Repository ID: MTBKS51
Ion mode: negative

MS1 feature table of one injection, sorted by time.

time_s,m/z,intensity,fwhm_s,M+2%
370,172.828,1.8e1,7,-
370,389.128,1.7e1,3,-
371,491.159,2.4e1,4,-
371,559.285,1.1e1,5,-
371,905.239,8.1e0,3,-
371,821.316,5.6e1,3,-
371,552.168,2.6e1,4,-
371,853.321,1.8e1,5,-
371,522.329,1.1e1,4,-
371,979.334,7.1e0,4,-
371,781.309,6.1e0,5,-
372,476.108,4.9e1,6,-
372,888.174,1.7e1,6,-
372,589.271,8.1e0,5,-
372,174.822,7.1e0,3,-
372,1005.316,6.9e0,6,-
372,551.172,6.7e1,5,-
372,691.084,2.2e1,8,-
372,565.354,1.8e1,3,-
372,837.297,1.3e1,3,-
372,535.295,9.1e0,4,-
372,103.920,8.1e0,3,-
373,677.128,2.1e1,6,-
373,178.977,7.8e0,3,-
373,690.084,1.7e1,4,-
373,125.870,1.3e1,8,-
374,523.343,3.0e1,6,-
374,160.842,1.4e1,4,-
374,663.258,1.3e1,5,-
375,117.925,1.8e1,8,-
376,799.292,7.6e0,4,-
377,134.987,7.1e0,6,-
378,100.930,1.1e1,7,-
378,160.837,1.1e1,5,-
379,206.975,1.2e1,5,-
379,585.251,6.1e0,5,-
379,115.918,2.1e1,13,-
379,573.275,1.7e1,5,-
380,807.300,9.1e0,6,-
380,793.267,8.1e0,3,-
380,103.921,1.6e1,6,-
381,341.098,2.3e1,4,-
381,661.270,1.7e1,4,-
381,101.927,8.1e0,5,-
381,531.256,6.1e0,3,-
381,179.105,3.4e1,7,-
381,777.289,1.4e1,4,-
381,677.151,1.2e1,5,-
382,640.108,2.6e1,4,-
382,102.948,2.4e1,9,-
382,659.255,1.8e1,8,-
382,592.161,4.7e1,3,-
383,641.115,2.3e1,6,-
383,127.870,1.3e1,5,-
383,162.833,9.1e0,5,-
383,787.253,8.1e0,6,-
383,123.901,8.1e0,5,-
384,745.263,7.5e0,5,-
385,617.260,2.3e1,7,-
385,125.873,2.2e1,10,-
385,562.325,1.0e1,4,-
385,100.926,7.1e0,3,-
385,145.927,7.0e0,7,-
385,573.276,6.1e0,4,-
386,545.329,1.8e1,3,-
386,164.845,8.1e0,3,-
386,134.886,1.5e1,4,-
386,103.917,1.3e1,8,-
386,747.356,7.8e0,5,-
387,563.333,2.2e1,9,-
388,115.923,1.7e1,7,-
388,178.973,1.0e1,8,-
388,162.982,9.1e0,5,-
388,640.091,6.7e0,5,-
389,692.245,6.1e0,3,-
389,168.836,2.4e1,14,-
389,521.331,8.1e0,4,-
390,127.866,1.6e1,3,-
390,217.854,6.1e0,3,-
390,162.839,1.3e1,10,-
391,117.928,1.3e1,11,-
391,100.932,1.2e1,4,-
392,605.348,3.3e1,9,-
393,561.325,3.1e1,5,-
393,789.263,2.4e1,8,-
393,759.252,9.1e0,4,-
393,471.176,3.1e1,2,-
393,503.324,8.1e0,5,-
393,647.299,7.1e0,5,-
393,448.187,6.5e0,4,-
393,122.893,6.1e0,5,-
394,779.310,3.7e1,6,27
394,118.927,7.1e0,5,-
394,707.384,1.3e1,4,-
394,134.991,7.6e0,4,-
395,612.087,1.1e1,6,-
396,763.319,3.3e1,6,-
396,102.951,2.0e1,8,-
396,173.875,1.1e1,9,-
397,102.947,1.7e1,4,-
397,162.978,1.0e1,5,-
397,761.321,9.1e0,5,-
398,170.836,2.3e1,5,-
398,103.919,1.4e1,5,-
398,563.328,1.3e1,5,-
399,617.260,1.3e1,3,-
400,115.918,1.7e1,9,-
400,543.318,1.3e1,3,-
400,490.110,8.1e0,6,-
400,127.872,1.6e1,7,-
400,168.836,1.6e1,8,-
401,751.406,1.2e1,9,-
401,123.903,7.1e0,8,-
401,603.325,3.7e1,18,-
402,117.925,1.7e1,5,-
402,114.933,7.6e0,2,-
403,160.841,1.9e1,6,-
403,134.986,1.1e1,5,-
403,562.318,7.1e0,4,-
403,137.007,4.7e1,85,-
403,125.876,2.6e1,10,-
404,793.383,8.1e0,4,-
404,145.932,1.3e1,3,-
405,162.841,1.2e1,11,-
405,174.831,9.4e0,9,-
405,115.921,1.9e1,6,-
405,103.921,1.4e1,9,-
406,170.833,3.5e1,12,-
406,606.343,7.1e0,5,-
407,531.268,6.1e0,3,-
407,172.833,2.2e1,6,-
408,197.807,1.0e1,4,-
408,170.830,2.3e1,5,-
408,115.916,2.1e1,3,-
408,183.011,2.0e1,5,-
409,127.867,1.5e1,4,-
410,134.988,1.2e1,6,-
410,571.261,7.1e0,5,-
411,605.340,1.5e1,5,-
411,178.868,9.8e0,5,-
411,100.928,1.2e1,11,-
411,617.264,1.1e1,6,-
411,159.857,7.3e0,7,-
412,174.826,1.5e1,7,-
413,170.834,3.0e1,8,-
413,543.296,1.3e1,5,-
413,750.380,7.9e0,4,-
413,605.358,1.1e1,5,-
414,127.869,1.9e1,6,-
414,173.874,1.2e1,7,-
414,178.974,7.1e0,5,-
414,647.263,6.6e0,5,-
415,751.434,1.1e1,4,-
415,102.946,2.0e1,5,-
415,162.838,1.6e1,9,-
416,117.925,1.8e1,2,-
416,749.373,1.1e1,6,-
416,162.985,8.1e0,5,-
417,172.827,3.2e1,9,-
417,195.809,1.0e1,6,-
417,515.272,6.1e0,4,-
417,100.935,1.3e1,3,-
419,501.296,8.1e0,6,-
420,145.931,8.1e0,4,-
420,168.837,2.2e1,4,-
420,117.930,1.3e1,4,-
420,206.971,1.3e1,4,-
420,122.892,6.1e0,9,-
422,195.813,8.3e0,4,-
422,101.937,6.4e0,5,-
422,125.872,2.8e1,20,-
422,115.920,2.4e1,39,-
422,102.949,1.9e1,9,-
422,100.924,8.4e0,5,-
423,173.872,1.2e1,4,-
424,143.862,8.1e0,3,-
424,791.404,7.1e0,4,-
425,170.833,3.3e1,4,-
425,168.838,1.7e1,7,-
425,168.835,1.7e1,4,-
425,183.019,1.3e1,4,-
425,559.313,8.1e0,3,-
425,207.839,7.9e0,4,-
426,547.333,1.1e1,6,-
427,162.983,1.0e1,4,-
427,123.902,9.1e0,4,-
428,134.989,1.0e1,8,-
428,145.931,8.0e0,6,-
428,136.872,7.0e0,4,-
428,101.941,6.1e0,6,-
429,174.832,1.7e1,5,-
429,102.946,2.4e1,9,-
429,199.799,9.1e0,5,-
429,114.939,7.1e0,4,-
430,118.989,1.0e1,5,-
430,162.837,1.9e1,11,-
431,160.843,2.0e1,6,-
431,707.358,1.1e1,3,-
431,372.044,6.1e0,6,-
433,183.013,1.4e1,8,-
